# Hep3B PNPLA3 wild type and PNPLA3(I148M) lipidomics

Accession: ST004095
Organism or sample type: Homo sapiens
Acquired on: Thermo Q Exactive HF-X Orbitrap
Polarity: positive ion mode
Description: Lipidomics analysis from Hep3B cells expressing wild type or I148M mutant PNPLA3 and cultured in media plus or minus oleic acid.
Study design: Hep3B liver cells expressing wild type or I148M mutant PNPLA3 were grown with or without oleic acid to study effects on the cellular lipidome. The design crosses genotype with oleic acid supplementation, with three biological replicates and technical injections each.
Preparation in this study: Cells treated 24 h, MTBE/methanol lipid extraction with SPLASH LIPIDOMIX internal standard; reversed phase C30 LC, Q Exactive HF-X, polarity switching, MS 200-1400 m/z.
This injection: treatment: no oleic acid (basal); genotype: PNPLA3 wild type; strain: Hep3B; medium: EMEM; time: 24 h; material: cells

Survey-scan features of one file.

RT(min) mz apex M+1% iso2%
22.47 546.2851 7.6e5 - -
22.48 1018.9351 4.8e6 71 27
22.48 983.8314 1.8e6 - -
22.48 717.6119 9.5e5 - -
22.48 971.7070 7.4e5 - -
22.48 954.2338 7.0e5 - -
22.48 972.7245 5.5e5 - -
22.50 1881.7718 1.0e6 115 96
22.50 1066.9726 6.3e5 - -
22.51 1028.9605 3.9e6 87 37
22.51 663.6282 3.3e6 50 9
22.51 906.8851 1.3e6 53 22
22.51 1027.9115 8.9e5 - -
22.51 703.6545 8.8e5 22 -
22.51 1630.5485 5.8e5 - -
22.51 1001.9057 5.4e5 - -
22.51 1377.3128 5.1e5 - -
22.53 992.9200 3.0e6 61 21
22.53 957.8249 1.9e6 69 37
22.53 551.5032 1.7e6 35 -
22.53 710.6814 6.5e5 63 -
22.53 1855.7578 6.4e5 90 91
22.53 937.7885 5.3e5 - -
22.53 945.3312 5.2e5 - -
22.53 986.8851 5.0e5 - -
22.54 826.7432 2.6e6 76 22
22.54 1007.8999 7.5e5 86 -
22.59 996.9317 7.0e5 75 -
22.63 998.8924 1.6e6 70 48
22.66 946.9158 1.0e6 91 -
22.68 750.7124 2.4e6 56 -
22.68 1483.3913 1.2e6 108 66
22.68 1417.3429 5.3e5 87 46
22.70 1042.9741 6.7e6 77 33
22.70 981.8836 1.9e6 62 -
22.70 1032.9518 6.3e5 68 -
22.70 997.8570 5.6e5 - -
22.70 1047.9282 5.0e5 62 -
22.71 1263.1875 6.2e5 115 57
22.71 577.5180 5.4e5 47 -
22.73 920.9007 6.8e6 71 24
22.73 647.6335 1.4e6 49 13
22.73 925.8562 7.0e5 69 -
22.76 955.8664 7.3e5 70 -
22.77 1212.9899 1.9e6 86 37
22.79 1436.3106 1.6e6 112 61
22.79 621.6195 1.5e6 48 -
22.79 1076.0153 5.7e5 83 -
22.79 780.7225 5.4e5 41 -
22.80 894.8845 2.9e6 62 24
22.80 1066.9744 8.9e5 80 -
22.80 752.7131 5.3e5 - -
22.82 776.7277 1.7e6 71 23
22.82 750.7123 1.6e6 - -
22.82 1457.3748 1.1e6 139 89
22.82 1483.3895 6.7e5 134 71
22.88 1021.9132 2.4e6 67 24
22.88 1072.9822 7.8e5 70 25
22.88 1037.8874 7.7e5 75 27
22.88 802.7423 6.6e5 68 -
22.88 1040.9568 6.5e5 75 -
22.88 760.6901 6.1e5 62 -
22.91 717.6728 8.6e5 35 -
22.91 828.7571 5.9e5 69 -
22.91 1057.9921 4.9e5 64 -
22.93 995.8977 5.7e6 77 26
22.93 1011.8692 2.1e6 59 29
22.93 1046.9675 2.1e6 77 25
22.93 577.5184 6.7e5 58 -
22.96 369.3514 6.5e6 - -
22.96 934.9153 8.7e5 73 30
22.97 1379.3281 1.9e6 111 55
22.97 1030.9739 1.3e6 85 51
22.97 691.6604 1.0e6 51 -
22.97 698.6809 5.4e5 - -
22.99 1020.9513 1.4e6 77 24
22.99 986.8533 8.1e5 42 -
23.00 969.8822 3.7e6 73 26
23.00 551.5036 5.3e5 - -
23.05 738.7121 6.3e5 - -
23.07 1460.3938 5.8e5 60 -
23.13 1071.0047 8.9e5 78 35
23.16 1004.9579 3.9e6 69 27
23.19 1331.2499 1.2e6 118 49
23.19 1241.0209 7.6e5 80 45
23.22 778.7440 1.3e6 - -
23.22 948.9306 1.2e6 70 26
23.25 978.9423 3.7e6 63 24
23.30 922.9148 8.7e5 70 24
23.32 1044.9894 2.6e6 81 32
23.36 1492.3710 2.0e6 124 74
23.36 1104.0458 7.3e5 97 40
23.36 808.7537 6.3e5 66 24
23.36 243.2110 5.8e5 - -
23.36 257.2262 5.0e5 - -
23.38 779.7400 1.2e6 52 18
23.38 757.6843 7.9e5 60 -
23.38 1470.3944 6.9e5 121 69
23.41 1281.0521 2.6e6 94 46
23.41 1513.4375 7.1e5 140 -
